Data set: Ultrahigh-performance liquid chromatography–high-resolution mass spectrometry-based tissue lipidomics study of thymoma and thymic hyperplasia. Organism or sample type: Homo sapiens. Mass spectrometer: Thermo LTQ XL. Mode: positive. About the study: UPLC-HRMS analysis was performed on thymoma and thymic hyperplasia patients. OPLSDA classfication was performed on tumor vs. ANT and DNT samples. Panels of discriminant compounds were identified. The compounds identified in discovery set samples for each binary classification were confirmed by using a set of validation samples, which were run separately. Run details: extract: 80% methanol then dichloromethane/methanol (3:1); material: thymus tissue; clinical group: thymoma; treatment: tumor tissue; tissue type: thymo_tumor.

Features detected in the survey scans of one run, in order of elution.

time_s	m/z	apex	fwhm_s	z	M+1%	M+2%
535	783.058	1.2e4	12	-	-	-
535	190.650	1.1e4	22	-	-	-
536	768.549	6.4e4	20	1	47	-
536	762.568	4.6e4	17	-	-	-
536	763.608	4.5e4	13	1	63	-
536	168.910	3.9e4	10	-	-	-
536	761.471	3.1e4	16	-	-	-
536	198.683	2.9e4	7	-	-	-
536	760.996	2.2e4	13	3	89	-
536	761.718	2.0e4	12	1	67	-
536	760.969	1.8e4	15	1	62	-
536	735.638	1.8e4	5	-	-	-
536	761.014	1.6e4	11	3	113	-
536	761.005	1.5e4	12	3	127	-
536	760.159	1.4e4	13	-	-	-
536	762.127	1.2e4	11	-	-	-
536	760.102	1.0e4	12	-	-	-
536	169.132	9.2e3	8	-	-	-
536	279.732	8.7e3	8	-	-	-
537	190.274	3.0e4	15	-	-	-
537	760.879	2.3e4	14	2	88	-
537	760.940	2.3e4	16	3	69	-
537	760.292	2.1e4	19	2	129	-
537	760.176	1.8e4	13	-	-	-
537	761.149	1.8e4	8	3	176	-
537	760.248	1.5e4	11	-	-	-
537	761.022	1.5e4	12	-	-	-
537	763.054	1.1e4	7	-	-	-
537	760.057	8.1e3	9	-	-	-
537	760.490	7.0e4	20	1	57	30
537	760.929	2.6e4	17	2	95	-
537	760.909	2.6e4	9	2	74	-
537	760.861	2.4e4	12	-	-	-
537	760.259	2.3e4	12	-	-	-
537	761.399	2.1e4	15	-	-	-
537	760.240	2.0e4	16	1	74	-
537	759.584	2.0e4	19	2	50	-
537	761.168	1.8e4	11	-	-	-
537	760.226	1.7e4	16	-	-	-
537	761.075	1.4e4	9	3	132	-
537	761.125	1.3e4	19	3	177	-
537	760.184	1.2e4	18	-	-	-
537	241.490	1.2e4	11	-	-	-
537	762.145	1.2e4	7	-	-	-
537	1142.250	8.9e3	20	-	-	-
538	764.592	7.5e4	19	-	-	-
538	782.564	5.9e4	28	-	-	-
538	760.697	5.6e4	20	-	-	-
538	760.445	4.3e4	21	3	80	-
538	760.319	2.6e4	19	2	99	-
538	760.302	2.4e4	14	-	-	-
538	761.343	1.9e4	5	2	68	-
538	761.044	1.8e4	6	3	116	-
538	965.950	1.5e4	11	-	-	-
538	848.555	1.3e4	23	-	-	-
538	766.713	1.0e4	20	-	-	-
538	190.807	9.3e3	11	-	-	-
538	762.470	9.1e3	9	-	-	-
538	762.961	9.0e3	8	-	-	-
538	763.640	8.6e3	4	-	-	-
539	190.148	6.6e4	22	-	-	-
539	810.527	6.6e4	17	-	-	-
539	760.715	5.7e4	19	1	49	24
539	760.743	5.4e4	18	1	39	-
539	196.796	4.6e4	7	-	-	-
539	811.647	4.0e4	4	-	-	-
539	273.493	3.4e4	16	-	-	-
539	198.692	2.7e4	7	-	-	-
539	760.856	2.3e4	14	3	94	-
539	760.283	2.3e4	12	-	-	-
539	760.959	2.0e4	15	-	-	-
539	761.116	1.6e4	14	3	159	-
539	760.197	1.3e4	19	-	-	-
539	763.095	1.2e4	5	-	-	-
539	754.885	9.6e3	4	-	-	-
540	821.620	3.1e4	20	-	-	-
540	760.330	2.0e4	15	-	-	-
540	876.550	1.9e4	28	-	-	-
540	761.083	1.8e4	13	3	105	-
540	811.717	1.6e4	11	-	-	-
540	761.202	1.4e4	11	-	-	-
540	811.447	1.3e4	12	-	-	-
540	198.699	1.1e4	7	-	-	-
540	771.576	8.6e3	10	-	-	-
541	761.636	7.1e4	17	1	32	-
541	760.423	4.2e4	18	2	49	-
541	810.515	3.9e4	10	-	-	-
541	760.843	2.9e4	14	-	-	-
541	196.251	2.6e4	14	-	-	-
541	761.064	1.7e4	10	-	-	-
541	760.979	1.7e4	17	-	-	-
541	196.371	1.3e4	14	-	-	-
541	196.382	1.3e4	14	-	-	-
541	315.414	1.0e4	11	-	-	-
541	762.415	9.2e3	6	-	-	-
541	762.378	8.4e3	7	-	-	-
541	763.218	7.7e3	6	-	-	-
542	811.578	9.3e4	13	-	-	-
542	810.650	7.8e4	6	-	-	-
542	283.741	4.3e4	24	-	-	-
542	811.530	3.7e4	11	-	-	-
542	810.504	3.5e4	16	1	61	-
542	760.894	3.0e4	11	-	-	-
542	760.817	2.8e4	19	-	-	-
542	760.269	2.2e4	10	-	-	-
542	787.561	2.0e4	10	-	-	-
542	429.313	1.9e4	15	-	-	-
542	174.466	1.7e4	10	-	-	-
542	618.208	1.7e4	11	-	-	-
542	761.056	1.6e4	19	-	-	-
542	810.831	1.6e4	11	-	-	-
542	810.302	1.6e4	11	2	104	-
542	761.170	1.5e4	4	-	-	-
542	174.578	1.2e4	11	-	-	-
543	810.537	8.1e4	13	1	43	-
543	810.668	7.2e4	14	1	48	-
543	196.798	4.8e4	13	-	-	-
543	811.666	3.5e4	11	-	-	-
543	810.460	2.7e4	15	3	75	-
543	706.573	2.6e4	18	1	47	-
543	761.463	2.1e4	19	-	-	-
543	812.642	2.1e4	7	-	-	-
543	810.780	2.0e4	14	1	44	-
543	810.368	1.9e4	11	3	175	-
543	822.624	1.3e4	14	-	-	-
543	811.817	1.0e4	9	-	-	-
544	198.689	2.8e4	7	-	-	-
544	202.903	1.9e4	17	-	-	-
544	811.700	1.7e4	16	-	-	-
544	811.420	1.4e4	7	-	-	-
544	813.288	1.2e4	11	-	-	-
544	811.471	1.1e4	7	-	-	-
544	196.878	1.1e4	12	-	-	-
544	811.646	7.8e4	4	1	31	-
544	760.453	4.2e4	19	3	70	-
544	202.652	4.1e4	17	-	-	-
544	273.493	3.3e4	11	-	-	-
544	762.557	2.6e4	5	-	-	-
544	812.574	2.5e4	14	-	-	-
544	564.533	1.8e4	14	-	-	-
544	760.871	1.8e4	21	-	-	-
544	811.741	1.8e4	5	-	-	-
544	810.358	1.5e4	10	3	200	-
544	198.680	1.4e4	28	-	-	-
544	926.566	1.3e4	18	-	-	-
544	810.326	1.2e4	12	-	-	-
544	810.313	1.1e4	9	2	141	-
544	811.732	1.1e4	14	-	-	-
544	196.717	1.0e4	29	-	-	-
545	786.641	6.1e4	4	-	-	-
545	814.608	5.1e4	11	-	-	-
545	785.641	2.4e4	20	-	-	-
545	811.433	1.2e4	8	3	87	-
545	193.359	1.1e4	18	-	-	-
545	810.986	1.0e4	8	2	138	-
545	812.823	9.2e3	9	-	-	-
545	202.778	8.2e3	8	-	-	-
546	810.712	3.2e4	15	1	42	-
546	198.685	2.8e4	10	-	-	-
546	810.435	2.2e4	12	3	114	-
546	810.845	1.4e4	7	-	-	-
546	810.268	1.1e4	6	-	-	-
546	812.528	1.1e4	9	-	-	-
547	786.661	3.1e4	7	-	-	-
547	794.730	2.2e4	12	-	-	-
547	786.503	1.9e4	4	-	-	-
547	760.782	1.6e4	4	-	-	-
547	826.627	1.2e4	10	-	-	-
547	839.560	1.1e4	7	-	-	-
547	199.619	9.7e3	14	-	-	-
547	810.200	8.9e3	6	-	-	-
548	786.559	8.9e4	6	1	47	14
548	634.539	6.7e4	15	1	36	11
548	810.541	4.5e4	8	-	-	-
548	786.708	1.6e4	7	-	-	-
548	788.637	1.6e4	14	-	-	-
549	760.530	5.1e4	4	1	50	-
549	832.578	2.9e4	15	1	56	-
549	787.541	1.5e4	8	-	-	-
549	786.449	1.3e4	6	-	-	-
549	760.385	1.2e4	4	-	-	-
549	787.780	8.8e3	11	-	-	-
550	888.643	1.1e4	20	-	-	-
551	732.590	3.2e4	15	1	50	-
551	786.494	3.0e4	4	1	57	-
551	786.696	2.8e4	5	1	39	-
551	788.548	1.4e4	10	-	-	-
551	786.391	1.1e4	13	-	-	-
552	786.645	8.1e4	12	-	-	-
552	810.668	4.5e4	10	-	-	-
552	932.619	4.1e4	13	-	-	-
552	810.095	8.0e3	8	-	-	-
552	788.538	1.7e4	11	-	-	-
552	813.634	1.7e4	6	-	-	-
553	808.617	1.6e4	17	-	-	-
553	758.570	1.5e4	28	-	-	-
554	750.543	8.5e4	14	1	41	10
554	196.799	2.5e4	4	-	-	-
554	933.621	2.4e4	12	-	-	-
555	818.601	1.6e4	11	1	54	-
556	787.538	1.8e4	7	-	-	-
556	198.690	1.0e4	12	-	-	-
557	787.652	2.2e4	7	-	-	-
557	872.648	1.6e4	10	1	44	-
557	429.403	1.3e4	13	1	37	-
557	785.596	8.6e3	9	-	-	-
557	794.746	7.9e3	8	-	-	-
558	846.633	7.8e3	12	-	-	-
559	273.493	1.2e4	7	-	-	-
559	681.482	8.6e3	20	-	-	-
560	862.628	8.5e4	17	1	50	-
560	906.602	2.4e4	15	1	54	-
560	776.558	1.6e4	16	1	70	-
560	784.611	1.6e4	6	-	-	-
560	358.367	1.1e4	21	-	-	-
560	812.545	1.1e4	9	-	-	-
561	726.542	4.7e4	15	1	36	-
561	538.528	1.6e4	11	-	-	-
561	820.580	1.4e4	14	-	-	-
561	812.669	1.1e4	16	-	-	-
561	436.340	1.0e4	10	-	-	-
562	708.510	1.6e4	10	1	39	-
562	583.586	1.0e4	8	-	-	-
562	111.091	8.8e3	19	-	-	-
563	786.293	8.0e3	11	-	-	-
564	812.644	2.8e4	21	1	41	-
564	786.712	2.2e4	5	-	-	-
564	787.514	2.0e4	7	1	37	-
565	812.653	2.4e4	8	1	42	-
565	788.639	2.3e4	5	-	-	-
565	198.683	1.3e4	10	-	-	-
565	812.685	8.9e3	14	-	-	-
565	786.885	8.0e3	20	-	-	-
565	786.808	2.0e4	19	-	-	-
566	787.468	1.6e4	10	-	-	-
566	786.867	1.3e4	6	-	-	-
567	786.497	5.4e4	18	1	49	-
567	787.497	2.6e4	18	-	-	-
567	786.378	2.3e4	17	-	-	-
567	786.205	1.6e4	15	-	-	-
567	786.221	1.2e4	20	-	-	-
567	794.735	1.1e4	12	-	-	-
567	788.982	1.0e4	7	-	-	-
567	787.247	1.0e4	9	-	-	-
567	789.638	7.9e3	21	-	-	-
568	786.541	1.0e5	18	-	-	-
568	786.455	3.5e4	15	1	46	-
568	786.448	3.3e4	17	3	74	-
568	786.429	2.6e4	19	1	54	-
568	786.300	2.1e4	16	1	31	-
568	786.857	1.7e4	14	1	61	49
568	786.280	1.5e4	15	-	-	-
568	874.570	1.4e4	15	-	-	-
568	786.956	1.3e4	15	2	129	-
568	786.273	1.1e4	25	-	-	-
568	786.121	9.1e3	12	-	-	-
568	787.911	8.5e3	9	-	-	-
568	122.125	8.1e3	5	-	-	-
569	786.673	8.8e4	13	1	51	19
569	786.524	8.3e4	16	1	49	-
569	786.505	5.4e4	15	1	48	-
569	196.799	2.9e4	10	-	-	-
569	787.691	2.6e4	19	1	42	-
569	787.411	1.2e4	9	3	150	-
569	786.019	8.5e3	11	3	207	-
569	787.135	8.0e3	17	3	204	-
570	787.643	7.6e4	9	1	21	-
570	787.523	3.4e4	14	-	-	-
570	786.919	2.1e4	10	2	67	-
570	786.826	2.1e4	11	1	63	-
570	174.802	2.0e4	8	-	-	-
570	786.338	1.7e4	14	1	54	-
570	198.688	1.6e4	10	-	-	-
570	793.046	9.7e3	16	-	-	-
570	789.341	9.2e3	8	-	-	-
570	965.991	8.5e3	10	-	-	-
570	789.489	8.2e3	16	-	-	-
571	808.578	8.5e4	17	-	-	-
571	196.652	4.7e4	20	2	20	-
571	196.801	3.1e4	31	-	-	-
571	902.565	3.0e4	24	1	63	-
571	196.778	2.5e4	15	-	-	-
571	786.396	2.5e4	12	3	129	-
571	174.691	1.9e4	7	-	-	-
571	786.262	1.9e4	5	2	145	-
571	739.545	1.8e4	11	-	-	-
571	692.520	1.6e4	16	-	-	-
571	787.764	1.5e4	20	1	77	-
571	824.551	1.5e4	14	1	52	-
571	789.165	1.5e4	14	1	62	-
571	786.251	1.4e4	18	1	76	-
571	786.046	1.4e4	9	3	148	-
571	786.192	1.3e4	9	-	-	-
571	786.171	1.3e4	15	-	-	-
571	787.002	1.2e4	13	3	75	-
571	787.950	1.2e4	9	-	-	-
571	787.218	1.2e4	11	-	-	-
571	786.983	1.2e4	14	2	137	-
571	429.332	1.1e4	10	-	-	-
571	787.204	1.1e4	11	-	-	-
571	618.235	1.0e4	13	-	-	-
571	788.965	8.8e3	12	-	-	-
571	786.065	8.1e3	16	-	-	-
571	788.374	8.1e3	8	-	-	-
571	167.012	8.0e3	17	-	-	-
572	789.627	2.4e4	22	-	-	-
572	196.903	2.3e4	20	-	-	-
572	273.493	2.2e4	9	-	-	-
572	797.586	1.8e4	13	2	90	-
572	786.238	1.4e4	15	1	78	-
572	794.746	1.4e4	15	-	-	-
572	787.807	1.4e4	9	1	72	57
572	786.931	1.4e4	18	3	77	-
572	196.804	1.2e4	10	-	-	-
572	787.849	1.0e4	14	-	-	-
572	786.150	1.0e4	11	-	-	-
572	785.959	9.6e3	7	-	-	-
572	787.934	9.6e3	12	-	-	-
572	787.150	8.2e3	16	-	-	-
572	785.871	8.1e3	10	3	223	-
573	786.649	9.9e4	13	-	-	-
573	786.712	3.6e4	18	1	58	30
573	786.892	2.2e4	9	1	38	35
573	786.321	2.2e4	15	2	93	-
573	786.358	1.9e4	13	1	59	-
573	786.871	1.7e4	13	1	67	-
573	787.889	1.4e4	15	1	53	-
573	812.586	1.4e4	5	-	-	-
573	198.695	1.3e4	7	-	-	-
573	785.604	1.2e4	15	-	-	-
573	821.581	1.2e4	24	2	95	-
573	786.002	1.2e4	9	3	166	-
573	787.799	1.1e4	20	-	-	-
573	788.935	1.1e4	10	-	-	-
573	760.558	1.1e4	12	-	-	-
573	786.080	1.1e4	11	1	72	-
573	786.163	1.0e4	12	-	-	-
573	786.180	8.5e3	13	-	-	-
573	789.184	8.4e3	9	-	-	-
573	787.029	8.3e3	10	3	135	-
573	787.116	7.9e3	6	3	193	-
573	788.412	7.8e3	10	2	84	-
574	786.701	5.6e4	13	1	50	19
574	786.513	5.2e4	21	-	-	-
574	809.582	3.9e4	20	-	-	-
574	786.835	2.0e4	13	1	61	-
574	787.041	1.3e4	9	1	69	-
574	787.859	1.0e4	16	-	-	-
574	787.963	1.0e4	10	-	-	-
574	786.230	9.7e3	20	-	-	-
574	787.996	9.3e3	15	2	75	-
574	788.513	8.9e3	5	-	-	-
574	789.116	8.3e3	14	-	-	-
574	787.285	8.3e3	17	-	-	-
574	789.245	7.8e3	15	-	-	-
574	198.689	2.1e4	13	-	-	-
574	786.312	1.6e4	15	1	49	-
574	786.261	1.1e4	6	-	-	-
575	786.413	2.9e4	13	1	39	-
575	786.784	2.6e4	10	1	59	-
575	786.991	1.0e4	9	-	-	-
575	196.795	1.0e4	4	-	-	-
575	787.396	8.8e3	8	3	150	-
575	786.964	8.7e3	6	-	-	-
576	787.754	1.6e4	21	-	-	-
576	787.457	1.5e4	10	-	-	-
576	429.339	1.0e4	9	-	-	-
576	788.534	1.0e4	9	-	-	-
577	786.466	3.7e4	18	-	-	-
577	738.542	2.8e4	15	-	-	-
577	786.731	2.5e4	10	1	53	26
577	786.848	1.8e4	18	-	-	-
577	786.290	1.7e4	20	2	123	-
577	721.546	9.7e3	14	-	-	-
577	618.247	8.9e3	6	-	-	-
577	810.619	8.6e3	20	-	-	-
578	787.642	5.4e4	8	-	-	-
578	749.587	3.6e4	22	-	-	-
578	786.838	9.4e3	6	-	-	-
578	103.122	8.6e3	14	-	-	-
580	824.612	2.9e4	21	1	58	-
580	846.633	2.8e4	15	-	-	-
580	796.634	1.9e4	5	-	-	-
580	769.593	1.9e4	14	-	-	-
580	768.610	1.8e4	13	1	42	-
580	769.523	1.6e4	6	-	-	-
580	812.653	8.6e3	8	-	-	-
581	748.584	8.0e4	22	-	-	-
581	768.509	2.1e4	14	-	-	-
581	786.920	1.4e4	14	2	95	-
581	566.551	1.3e4	16	-	-	-
581	768.449	1.3e4	15	-	-	-
581	577.487	8.7e3	11	-	-	-
581	797.574	8.5e3	15	-	-	-
581	768.410	7.9e3	5	3	77	-
582	661.557	1.8e4	12	-	-	-
582	889.647	1.2e4	24	1	40	-
583	847.637	1.6e4	9	-	-	-
583	681.482	9.9e3	11	-	-	-
584	750.600	5.2e4	15	1	44	12
